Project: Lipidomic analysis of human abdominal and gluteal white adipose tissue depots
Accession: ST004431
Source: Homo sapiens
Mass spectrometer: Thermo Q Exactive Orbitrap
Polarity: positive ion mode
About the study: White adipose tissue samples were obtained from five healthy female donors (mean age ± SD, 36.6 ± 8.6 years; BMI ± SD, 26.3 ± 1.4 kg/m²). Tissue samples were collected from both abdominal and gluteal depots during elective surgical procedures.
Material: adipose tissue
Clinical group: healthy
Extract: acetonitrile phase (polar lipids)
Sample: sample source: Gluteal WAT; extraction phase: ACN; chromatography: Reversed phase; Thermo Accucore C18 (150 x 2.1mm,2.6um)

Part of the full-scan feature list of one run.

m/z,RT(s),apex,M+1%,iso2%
661.540,909,1.5e5,-,-
891.656,909,1.4e5,52,-
572.849,909,6.6e4,-,-
852.687,909,6.4e4,-,-
553.461,909,6.1e4,-,-
287.222,909,4.8e4,-,-
619.529,914,2.0e5,-,-
261.093,914,6.6e4,-,-
521.994,914,6.4e4,-,-
295.213,914,5.3e4,-,-
798.684,917,1.2e5,-,-
614.574,917,9.1e4,-,-
300.218,917,6.3e4,-,-
623.306,919,5.4e4,-,-
841.721,922,6.0e4,-,-
400.183,922,5.6e4,-,-
592.543,922,5.5e4,-,-
708.616,925,1.2e5,-,-
713.571,925,7.3e4,-,-
362.291,925,6.1e4,-,-
374.064,930,6.1e4,-,-
446.349,930,4.8e4,-,-
682.600,933,2.0e5,49,-
537.573,933,1.8e5,-,-
687.555,933,8.7e4,-,-
914.784,938,1.1e5,64,-
862.752,938,1.0e5,-,-
504.861,938,9.4e4,-,-
867.708,938,8.0e4,-,-
252.051,938,5.5e4,-,-
919.739,941,1.1e5,56,-
782.585,944,4.5e5,43,-
787.540,944,4.3e5,49,-
656.584,944,2.5e5,45,-
661.540,944,1.3e5,-,-
692.657,944,1.0e5,-,-
889.771,944,7.3e4,-,-
293.174,944,5.3e4,-,-
648.631,947,2.6e5,-,-
670.614,947,2.2e5,-,-
